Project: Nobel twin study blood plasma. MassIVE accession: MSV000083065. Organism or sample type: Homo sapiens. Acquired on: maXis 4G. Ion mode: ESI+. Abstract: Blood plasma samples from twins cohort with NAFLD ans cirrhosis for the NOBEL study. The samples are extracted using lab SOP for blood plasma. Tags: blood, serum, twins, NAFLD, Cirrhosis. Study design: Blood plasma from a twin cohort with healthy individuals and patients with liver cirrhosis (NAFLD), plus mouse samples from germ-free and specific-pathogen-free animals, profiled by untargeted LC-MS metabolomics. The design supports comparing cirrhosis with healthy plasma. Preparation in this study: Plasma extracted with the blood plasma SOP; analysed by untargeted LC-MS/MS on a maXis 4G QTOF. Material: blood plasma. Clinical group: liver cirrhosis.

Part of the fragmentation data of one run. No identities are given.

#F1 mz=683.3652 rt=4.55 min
# ProductMz  relative abundance
126.0900  0.19
176.1132  0.20
204.1048  0.56
220.0968  0.22
245.0656  0.19
251.1219  0.19
266.1030  1.00
268.1096  0.19
293.1885  0.61
301.1571  0.27
303.1694  0.77
329.1828  0.30
344.1662  0.27
355.2716  0.19
389.1640  0.37
391.1841  0.31
392.1837  0.32
469.1540  0.26

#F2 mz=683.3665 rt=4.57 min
# ProductMz  relative abundance
134.0999  0.17
176.1077  0.31
178.0839  0.34
194.1196  0.45
195.1096  0.16
220.0991  0.23
222.1114  0.23
266.1013  1.00
303.1676  0.33
319.2025  0.26
330.1891  0.23
347.0999  0.29
391.1842  0.29
392.1906  0.17
395.4745  0.20
427.8441  0.16
470.2576  0.16
646.1463  0.16

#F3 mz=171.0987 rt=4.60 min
# ProductMz  relative abundance
100.9888  0.06
110.0077  0.12
111.0820  0.07
115.0708  0.07
125.0993  0.11
127.0813  0.12
130.9990  0.10
131.9286  0.14
132.0357  0.09
137.0276  0.15
139.0669  0.09
143.9985  0.18
146.9993  0.11
149.9393  0.09
152.9656  0.09
153.0984  0.11
154.0357  0.08
171.0993  1.00

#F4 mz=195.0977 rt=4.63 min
# ProductMz  relative abundance
80.9492  0.07
91.9570  0.16
97.9935  0.13
120.0806  0.13
123.0426  0.05
135.0424  0.37
135.1189  0.09
137.1000  0.28
138.0652  0.08
149.1299  0.08
151.0765  0.14
156.0632  0.16
167.0389  0.15
173.1216  0.10
189.0432  0.16
195.0949  1.00

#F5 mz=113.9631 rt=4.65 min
# ProductMz  relative abundance
100.9416  0.15
113.9647  1.00

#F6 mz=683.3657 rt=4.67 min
# ProductMz  relative abundance
132.1066  0.11
176.1059  0.11
177.0920  0.16
194.1181  0.27
220.0969  0.24
222.1104  0.14
266.1006  1.00
267.1067  0.21
271.0869  0.12
293.1902  0.15
303.1689  0.34
319.2050  0.16
329.1874  0.17
391.1884  0.53
392.1935  0.28
401.0655  0.12
413.1706  0.13
683.3636  0.15

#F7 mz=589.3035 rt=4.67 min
# ProductMz  relative abundance
159.0993  0.18
209.1030  0.18
225.1020  0.17
238.1117  0.18
268.9649  0.18
297.1253  0.35
299.1355  0.19
327.1440  0.22
344.1762  0.18
407.2016  0.20
416.3337  0.29
464.2186  0.92
465.2275  0.79
519.2021  0.25
541.1585  0.20
586.2733  0.42
587.3082  0.26
589.3062  1.00

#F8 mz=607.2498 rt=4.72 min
# ProductMz  relative abundance
121.1012  0.20
180.1085  0.15
239.1071  0.16
277.1353  0.17
295.1054  0.17
307.1119  0.17
309.1167  0.22
323.1461  0.14
394.2189  0.18
411.2111  0.22
449.0733  0.15
470.1232  0.22
563.2632  0.21
586.2657  0.18
589.2515  0.32
604.2564  0.17
605.2556  0.16
607.2529  1.00

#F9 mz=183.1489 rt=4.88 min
# ProductMz  relative abundance
81.0661  0.07
97.9650  0.09
131.0002  0.07
139.1081  0.14
139.9713  0.09
141.9585  0.38
149.0872  0.08
156.1390  1.00
157.1416  0.05
159.0798  0.11
159.9710  0.09
160.9682  0.05
165.0621  0.09
173.0145  0.09
179.0201  0.07
183.1507  0.79

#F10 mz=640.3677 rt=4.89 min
# ProductMz  relative abundance
131.0847  0.10
135.1143  0.10
143.0932  0.11
144.1074  0.11
159.1172  0.11
225.0194  0.11
254.0498  0.11
292.2126  0.14
373.1626  0.13
413.3064  0.13
432.3018  0.10
445.8330  0.11
464.3444  0.54
465.3259  0.16
511.2857  0.10
538.0463  0.11
562.2347  0.10
640.3706  1.00

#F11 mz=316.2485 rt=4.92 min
# ProductMz  relative abundance
81.0694  0.05
85.0277  0.54
123.8323  0.04
132.1038  0.03
133.1017  0.04
144.1034  0.08
180.9331  0.04
198.0630  0.03
199.0854  0.03
212.1694  0.05
226.2119  0.04
237.1370  0.04
257.1810  0.19
272.0890  0.03
281.1802  0.03
300.2193  0.05
314.2689  0.05
316.2497  1.00

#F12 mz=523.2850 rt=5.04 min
# ProductMz  relative abundance
85.0664  0.06
175.0331  0.07
181.0774  0.07
182.0823  0.08
227.1161  0.07
261.1222  0.07
319.1948  0.06
328.0997  0.06
345.2399  0.99
347.2532  0.15
480.0224  0.08
486.2412  0.07
498.4835  0.14
507.4980  0.13
509.1328  0.06
521.2223  0.07
521.2727  1.00
523.2872  0.28

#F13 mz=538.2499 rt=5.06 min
# ProductMz  relative abundance
149.1411  0.08
184.0748  0.11
204.9736  0.04
390.6615  0.04
399.1330  0.05
411.2426  0.05
453.9420  0.04
460.1945  0.05
502.2317  0.40
503.2359  0.11
504.2290  0.07
507.4953  0.20
510.0135  0.08
520.2396  0.28
521.2477  0.08
522.2399  0.05
536.3441  0.05
538.2516  1.00

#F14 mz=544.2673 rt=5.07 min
# ProductMz  relative abundance
228.1107  0.02
338.9950  0.03
342.9317  0.02
370.1617  0.02
384.6603  0.04
463.3744  0.03
466.3108  0.03
490.1504  0.03
498.4912  0.05
498.9900  0.04
507.4931  0.12
516.5068  0.03
526.2646  0.02
528.9822  0.02
537.2346  0.02
541.2660  0.04
541.7628  0.03
544.2664  1.00

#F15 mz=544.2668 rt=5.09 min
# ProductMz  relative abundance
142.9392  0.04
242.9734  0.03
254.9726  0.03
316.1029  0.04
319.2018  0.04
340.1967  0.03
389.2124  0.04
451.4864  0.03
451.9985  0.04
466.3093  0.07
480.4907  0.04
490.0156  0.06
498.4893  0.26
507.4148  0.03
507.4960  0.39
507.9951  0.03
526.2562  0.09
544.2668  1.00

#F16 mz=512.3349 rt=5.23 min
# ProductMz  relative abundance
104.1059  0.45
105.1084  0.04
124.9996  0.05
184.0736  1.00
258.1107  0.06
289.1452  0.07
337.2374  0.05
494.3382  0.04
512.3373  0.79

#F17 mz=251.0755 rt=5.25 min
# ProductMz  relative abundance
82.0646  0.38
83.0727  1.00
84.0794  0.22
125.1300  0.18
138.1231  0.13
147.0824  0.12
153.0518  0.16
173.0893  0.10
175.1134  0.09
177.0576  0.11
189.0223  0.10
204.1427  0.09
208.0157  0.10
218.0535  0.13
222.0923  0.10
224.0877  0.10
229.0054  0.11
229.9904  0.11

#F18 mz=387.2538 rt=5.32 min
# ProductMz  relative abundance
105.0713  0.13
159.0797  0.16
183.1223  0.27
191.1056  0.15
198.0440  0.13
208.9005  0.13
214.9122  0.17
235.1700  0.14
239.9429  0.14
247.1265  0.18
249.1620  0.18
251.2042  0.16
262.1684  0.24
268.1835  0.19
351.2337  0.19
369.2509  0.26
385.2825  0.15
387.2555  1.00

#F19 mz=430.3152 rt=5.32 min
# ProductMz  relative abundance
85.0285  0.09
98.1273  0.11
111.1180  0.07
161.1370  0.06
177.0925  0.07
194.9858  0.07
202.0913  0.06
205.0139  0.06
209.0760  0.06
224.1036  0.07
245.0803  0.10
269.1718  0.06
286.9424  0.07
287.2308  0.11
288.2119  0.08
315.1762  0.07
391.9525  0.07
430.3185  1.00

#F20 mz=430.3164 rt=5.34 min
# ProductMz  relative abundance
85.0270  0.12
97.1066  0.04
115.0719  0.04
177.1281  0.06
200.1515  0.04
205.1957  0.04
215.0732  0.04
255.0611  0.04
269.2185  0.06
271.9503  0.04
287.2291  0.09
325.2439  0.04
328.2816  0.04
346.2464  0.06
394.8878  0.04
412.1989  0.04
415.2054  0.04
430.3200  1.00

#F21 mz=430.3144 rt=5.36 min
# ProductMz  relative abundance
85.0262  0.25
145.0987  0.14
147.0863  0.12
147.1165  0.14
156.0719  0.12
175.1134  0.15
191.1848  0.12
199.1489  0.14
207.1045  0.14
227.0678  0.12
227.1830  0.18
268.0185  0.14
281.0056  0.12
339.2856  0.15
393.2273  0.11
414.3001  0.19
419.1307  0.13
430.3203  1.00

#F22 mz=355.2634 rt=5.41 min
# ProductMz  relative abundance
139.0714  0.15
159.1408  0.14
177.1258  0.16
187.1160  0.16
198.0771  0.15
207.0402  0.15
207.0646  0.15
209.1308  0.22
213.1609  0.22
239.1732  0.16
245.1535  0.35
251.1761  0.14
261.1071  0.17
290.1019  0.13
296.1412  0.14
299.1989  0.22
353.2193  0.18
355.2664  1.00

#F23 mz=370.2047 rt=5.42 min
# ProductMz  relative abundance
132.0121  0.17
162.0220  0.08
165.0928  0.13
169.9818  0.09
176.1165  0.08
186.8909  0.10
209.1273  0.08
218.0436  0.08
235.1505  0.09
245.1532  0.13
265.1792  0.10
307.0862  0.08
311.1932  0.09
324.2035  0.17
326.9677  0.08
327.0435  0.09
355.2617  0.21
370.2057  1.00

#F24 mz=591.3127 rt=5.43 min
# ProductMz  relative abundance
86.0935  0.24
164.0606  0.12
171.1137  0.12
175.1478  0.18
180.1082  0.14
189.1274  0.18
217.0345  0.20
285.1697  0.17
299.1328  0.17
399.3215  0.23
415.2965  0.18
416.3010  0.13
438.2823  0.14
443.1273  0.14
454.2626  0.19
531.0010  0.13
536.2625  0.12
591.3174  1.00

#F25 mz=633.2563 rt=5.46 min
# ProductMz  relative abundance
190.0873  0.04
205.0987  0.06
212.1290  0.04
225.1022  0.05
239.1196  0.06
253.1353  0.05
255.1138  0.10
271.1391  0.04
283.1063  0.05
285.1270  0.03
299.1393  0.43
300.1428  0.11
317.1145  0.03
327.1348  0.05
427.1576  0.09
429.1646  0.05
456.3101  0.04
633.2585  1.00

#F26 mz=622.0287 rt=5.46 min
# ProductMz  relative abundance
174.1363  0.03
227.9287  0.04
228.9101  0.06
228.9804  0.04
229.9176  0.03
243.9413  0.03
245.9361  0.05
289.9387  0.03
349.1464  0.03
393.9669  0.05
394.9663  0.04
428.0807  0.03
455.9959  0.04
475.9916  0.06
477.9886  0.04
540.0065  0.12
558.0214  0.11
622.0287  1.00

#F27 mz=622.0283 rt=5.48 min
# ProductMz  relative abundance
123.9993  0.03
227.9275  0.07
245.9350  0.03
248.9139  0.03
263.9476  0.03
269.9398  0.04
272.9349  0.03
291.1824  0.02
331.9523  0.06
374.8442  0.02
455.9761  0.03
475.9861  0.05
477.9910  0.03
540.0027  0.12
591.5549  0.03
612.0392  0.03
618.2860  0.02
622.0306  1.00

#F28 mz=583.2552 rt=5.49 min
# ProductMz  relative abundance
151.0010  0.10
193.0731  0.10
217.1945  0.09
229.0833  0.08
236.2458  0.10
238.1076  0.13
239.1133  0.13
271.1090  0.09
279.0146  0.09
297.1208  0.50
298.1205  0.10
299.1345  0.25
353.2106  0.09
357.2790  0.11
365.1586  0.11
466.2376  0.10
580.2689  0.16
583.2582  1.00

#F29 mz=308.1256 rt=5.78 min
# ProductMz  relative abundance
135.1140  0.04
151.0725  0.04
155.0674  0.04
163.1119  0.05
165.1327  0.05
184.0739  0.04
196.1129  0.04
230.1993  0.04
244.9020  0.04
249.1046  0.04
257.2863  0.05
261.0001  0.04
265.1469  0.04
279.1720  0.04
283.0710  0.06
286.1147  0.04
293.1839  0.08
308.1277  1.00

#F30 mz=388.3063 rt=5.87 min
# ProductMz  relative abundance
85.0277  0.16
93.0365  0.14
121.1034  0.13
137.0599  0.09
145.0527  0.11
145.1066  0.09
175.9777  0.09
209.1646  0.16
209.1902  0.10
221.1156  0.12
223.0607  0.17
233.1559  0.09
260.1143  0.10
332.1896  0.11
357.0668  0.12
377.1210  0.10
380.9854  0.12
388.3083  1.00

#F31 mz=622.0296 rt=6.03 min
# ProductMz  relative abundance
225.9318  0.04
245.9414  0.06
246.9190  0.07
251.9277  0.04
265.9443  0.03
289.9417  0.03
290.9211  0.04
312.9551  0.03
349.9587  0.03
393.9760  0.06
395.9604  0.04
410.2804  0.03
411.9786  0.04
475.9865  0.03
477.9889  0.03
540.0143  0.13
541.0102  0.06
622.0270  1.00

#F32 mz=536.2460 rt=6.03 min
# ProductMz  relative abundance
86.0945  0.08
104.1047  0.16
124.9944  0.07
132.0901  0.10
156.9836  0.08
184.0739  0.82
214.1612  0.27
215.1623  0.07
292.0380  0.07
399.1992  0.10
407.0298  0.08
416.2014  0.09
476.2257  0.25
511.0186  0.11
514.7740  0.11
518.3419  0.07
534.3159  0.73
536.2470  1.00

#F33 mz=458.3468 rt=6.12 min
# ProductMz  relative abundance
109.1032  0.19
112.0802  0.18
121.1029  0.19
149.1328  0.37
154.0623  0.17
175.1431  0.21
177.1477  0.16
202.0510  0.16
241.1415  0.18
243.2203  0.16
255.1922  0.17
281.2467  0.20
315.2674  0.17
359.1743  0.19
423.2995  0.18
439.2860  0.20
442.2762  0.19
458.3438  1.00

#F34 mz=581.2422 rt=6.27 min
# ProductMz  relative abundance
170.0975  0.17
181.0882  0.24
212.9439  0.23
225.1061  0.16
251.1225  0.30
283.1041  0.21
286.1444  0.18
297.1204  0.35
357.1201  0.19
435.1664  0.24
437.2542  0.21
439.0512  0.21
448.1897  0.21
449.1882  0.30
498.9251  0.17
507.2152  0.34
521.5803  0.23
581.2358  1.00

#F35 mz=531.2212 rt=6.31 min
# ProductMz  relative abundance
267.1912  0.14
270.9168  0.13
309.1901  0.34
350.1676  0.19
352.3228  0.16
352.9060  0.16
355.1866  0.32
356.1913  0.22
369.1893  0.14
413.2965  0.14
416.1675  0.19
450.1153  0.16
453.5277  0.14
467.2656  0.21
490.0018  0.16
511.0237  0.16
529.2207  0.18
531.2267  1.00

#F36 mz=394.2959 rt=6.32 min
# ProductMz  relative abundance
85.0280  0.72
95.0831  0.10
143.0888  0.12
145.0654  0.10
159.0381  0.11
183.0737  0.11
234.1420  0.12
279.0633  0.12
324.9199  0.12
333.1941  0.11
334.9125  0.10
335.2178  0.13
337.0871  0.13
348.0689  0.10
368.0883  0.10
392.2199  0.10
392.2783  0.51
394.2990  1.00

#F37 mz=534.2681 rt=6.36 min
# ProductMz  relative abundance
107.9941  0.14
127.0409  0.14
130.0511  0.14
131.9962  0.37
153.9970  0.35
158.8325  0.13
178.0008  0.79
223.0191  0.15
235.0212  0.14
278.2503  0.15
306.2491  0.73
409.1050  0.21
424.9761  0.16
459.2458  1.00
460.2314  0.15
518.0091  0.15
531.3584  0.16
534.2703  0.93

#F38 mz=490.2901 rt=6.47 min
# ProductMz  relative abundance
104.1085  0.65
184.0752  0.75
192.0294  0.23
197.0124  0.25
215.0255  0.25
221.1177  0.20
228.0405  0.18
285.2458  0.37
389.0483  0.22
425.2861  0.22
431.2222  0.39
432.2271  0.21
453.2361  0.22
453.3313  0.20
475.1138  0.23
487.3248  0.38
488.3286  0.30
490.2866  1.00

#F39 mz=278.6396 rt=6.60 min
# ProductMz  relative abundance
81.0680  0.58
104.1042  0.35
107.0861  0.34
112.9916  0.45
123.1136  0.34
124.9988  0.51
154.9430  0.38
176.0042  0.53
184.0722  1.00
209.1568  0.38
210.8877  0.49
221.0358  0.38
228.1408  0.33
240.1004  0.46
255.1247  0.57
258.1274  0.35
273.0036  0.33
277.1025  0.39

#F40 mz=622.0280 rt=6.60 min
# ProductMz  relative abundance
145.1060  0.05
163.0157  0.05
208.1332  0.10
212.9144  0.08
227.9332  0.08
229.9197  0.07
243.9389  0.05
245.9374  0.08
248.9104  0.07
267.9406  0.11
289.9417  0.09
309.9409  0.06
331.9562  0.05
332.9449  0.06
504.3083  0.05
540.0116  0.13
619.3796  0.08
622.0275  1.00

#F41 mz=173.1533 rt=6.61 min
# ProductMz  relative abundance
81.0699  0.06
85.0994  0.09
89.0557  0.06
90.9031  0.04
91.0536  0.09
95.0865  0.10
107.0713  0.06
117.0872  0.03
130.9366  0.06
130.9670  0.09
131.1103  0.07
133.9285  0.10
149.9410  0.07
159.0830  0.11
167.0563  0.10
173.1541  1.00

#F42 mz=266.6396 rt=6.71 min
# ProductMz  relative abundance
86.0957  0.19
104.1057  0.46
112.9865  0.29
118.9170  0.18
125.0009  0.17
136.9290  0.23
154.9423  0.20
162.9448  0.25
167.0518  0.25
180.9556  0.29
184.0741  1.00
185.0798  0.14
192.9509  0.21
198.9731  0.29
216.9757  0.17
228.9782  0.12
248.1390  0.12
249.1988  0.15

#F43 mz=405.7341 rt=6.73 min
# ProductMz  relative abundance
83.0792  0.28
147.9691  0.29
158.0384  0.30
184.0738  0.84
187.1140  0.26
195.0987  0.30
245.1181  0.39
267.1476  0.27
276.1457  1.00
279.8680  0.25
335.1553  0.85
336.1653  0.28
349.2719  0.28
353.1675  0.36
357.6962  0.27
363.1503  0.48
373.0829  0.29
405.7323  0.58

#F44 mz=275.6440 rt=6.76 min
# ProductMz  relative abundance
79.0575  0.98
96.0864  0.60
97.0743  0.67
106.0801  0.60
167.0325  0.69
167.0808  0.69
168.9615  0.78
177.1288  0.75
179.1078  0.58
184.0737  0.69
187.0202  1.00
198.9576  0.87
214.9374  0.95
240.0938  0.75
247.2002  0.73
252.9657  0.67
257.1543  0.69
259.1174  0.64

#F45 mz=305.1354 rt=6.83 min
# ProductMz  relative abundance
80.9485  0.06
95.0913  0.07
141.0678  0.06
143.0132  0.12
154.9367  0.05
157.0196  0.08
167.0878  0.06
180.9567  0.07
208.1027  0.08
210.9676  0.05
215.1729  0.05
244.1339  0.12
250.8064  0.07
263.1938  0.09
275.0827  0.09
285.3235  0.09
303.3046  0.09
305.1381  1.00

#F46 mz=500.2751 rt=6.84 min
# ProductMz  relative abundance
119.0834  0.13
120.9639  0.14
156.0758  0.14
164.0073  0.15
184.0696  0.19
187.1170  0.16
330.2715  0.13
330.3061  0.14
337.2785  0.40
338.2725  0.13
361.2774  0.98
362.2726  0.42
363.2966  0.16
435.2391  0.13
445.2424  0.17
457.2308  0.25
497.3232  0.20
500.2773  1.00

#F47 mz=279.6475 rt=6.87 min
# ProductMz  relative abundance
86.0964  0.21
104.1075  0.15
112.9918  0.09
118.9200  0.17
124.9988  0.46
136.9309  0.13
154.9424  0.14
158.0383  0.07
162.9473  0.28
166.0608  0.09
180.9565  0.16
181.0237  0.18
184.0744  0.93
198.9673  0.14
228.9810  0.08
240.0669  0.08
240.0999  1.00
241.0994  0.13

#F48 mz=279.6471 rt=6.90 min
# ProductMz  relative abundance
86.0965  0.41
95.0867  0.13
109.1022  0.10
112.9971  0.16
118.9193  0.28
124.9986  0.92
149.0267  0.18
154.9429  0.14
162.9486  0.14
166.0620  0.15
181.0254  0.30
184.0718  0.48
185.0702  0.10
207.1030  0.13
240.1015  1.00
244.0261  0.11
258.0327  0.11
262.1400  0.14

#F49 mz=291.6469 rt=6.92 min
# ProductMz  relative abundance
81.0686  0.11
86.0961  0.09
95.0857  0.04
104.1051  0.05
112.9889  0.06
124.9985  0.27
136.9308  0.06
158.0409  0.05
161.0956  0.11
162.9477  0.11
184.0724  0.26
191.1049  0.04
203.1070  0.07
210.9688  0.08
233.1517  0.29
240.1011  0.15
249.1830  1.00
250.1904  0.10

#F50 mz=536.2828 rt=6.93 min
# ProductMz  relative abundance
81.0677  0.17
122.0268  0.23
131.9928  0.14
154.0002  0.39
184.0749  0.23
215.1896  0.18
256.2495  0.17
277.2226  0.15
298.0471  0.24
308.2602  0.61
405.2585  0.16
461.2551  0.66
465.2065  0.18
503.2998  0.18
520.3506  0.17
534.3199  0.19
534.3895  0.23
536.2807  1.00

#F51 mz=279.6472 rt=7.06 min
# ProductMz  relative abundance
86.0970  0.16
95.0878  0.16
104.1058  0.70
118.9190  0.24
124.9982  0.42
139.0353  0.15
154.9424  0.28
158.0369  0.16
162.9470  0.21
167.0228  0.21
180.9552  0.24
184.0709  1.00
185.0765  0.20
198.9697  0.39
210.9653  0.33
216.9818  0.17
228.9805  0.18
241.1034  0.21

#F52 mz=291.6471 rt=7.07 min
# ProductMz  relative abundance
86.0962  0.47
93.0705  0.17
104.1062  0.60
105.1096  0.16
112.9909  0.38
124.9976  0.19
131.0015  0.21
136.9296  0.25
162.9466  0.37
180.9555  0.19
184.0725  1.00
198.9664  0.24
216.9736  0.15
222.0161  0.15
228.9757  0.20
240.0993  0.41
254.9973  0.16
273.0016  0.15

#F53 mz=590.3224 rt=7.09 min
# ProductMz  relative abundance
104.1063  0.50
146.9810  0.24
180.9566  0.16
262.9890  0.11
273.0476  0.12
281.9921  0.11
363.2892  0.11
367.2753  0.12
415.2728  0.11
443.9631  0.12
531.2538  0.51
532.2495  0.18
550.2928  0.11
558.2850  0.12
559.2825  0.11
571.9432  0.15
587.3121  0.14
590.3259  1.00

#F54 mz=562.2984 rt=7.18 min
# ProductMz  relative abundance
104.1055  0.15
131.9940  0.12
145.0181  0.17
154.0002  0.80
177.0319  0.19
177.9982  0.57
184.0695  0.14
223.0224  0.35
298.0479  0.17
334.2742  0.45
335.2798  0.39
366.2571  0.15
487.2675  0.52
488.2712  0.22
489.2748  0.12
507.2538  0.23
520.3434  0.14
562.2966  1.00

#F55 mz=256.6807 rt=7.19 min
# ProductMz  relative abundance
109.1032  0.31
116.9664  0.15
123.1211  0.14
125.1329  0.15
127.0330  1.00
129.0169  0.17
153.0125  0.27
153.0431  0.20
162.0155  0.15
186.1118  0.21
196.0948  0.15
197.0550  0.16
227.0946  0.16
248.1817  0.44
251.1562  0.15
253.1396  0.17
255.0916  0.14
255.1230  0.18

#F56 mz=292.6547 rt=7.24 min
# ProductMz  relative abundance
86.0991  0.12
104.1063  0.15
112.9882  0.14
118.9210  0.25
125.0004  0.17
137.1351  0.15
149.0076  0.11
161.1314  0.11
166.0668  0.13
172.9495  0.25
181.0305  0.27
184.0736  0.39
196.9550  0.13
210.9601  0.14
211.0030  0.11
214.9378  0.14
228.9841  0.11
240.1004  1.00

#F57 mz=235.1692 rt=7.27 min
# ProductMz  relative abundance
123.0376  0.02
152.0399  0.01
179.0663  0.02
179.1076  0.22
193.1035  0.02
195.9490  0.02
210.7987  0.01
235.1706  1.00

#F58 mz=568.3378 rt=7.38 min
# ProductMz  relative abundance
86.0969  0.09
104.1065  0.46
105.1112  0.03
125.0020  0.03
146.9829  0.08
184.0738  0.43
185.0748  0.03
363.2956  0.03
465.2444  0.03
499.2107  0.02
509.2648  0.50
510.2693  0.11
511.2659  0.03
528.3369  0.03
565.3311  0.19
565.8314  0.16
566.3306  0.06
568.3401  1.00

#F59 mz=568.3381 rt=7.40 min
# ProductMz  relative abundance
104.1073  0.52
105.1088  0.07
124.9988  0.04
146.9820  0.22
184.0743  0.53
184.1235  0.04
185.0786  0.04
385.2698  0.05
496.3262  0.04
497.2032  0.05
509.2610  0.42
510.2670  0.15
511.2636  0.07
535.9518  0.04
565.3220  0.08
565.8284  0.06
566.7928  0.04
568.3408  1.00

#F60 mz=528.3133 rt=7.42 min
# ProductMz  relative abundance
104.1062  0.11
117.0674  0.08
125.0006  0.07
146.9823  0.07
184.0719  0.54
185.0801  0.32
186.0767  0.32
339.2912  0.07
356.2946  0.10
387.2910  0.42
388.2972  0.20
459.2603  0.07
510.2993  0.28
511.2999  0.15
518.3260  0.07
525.3633  0.35
526.3729  0.15
528.3111  1.00
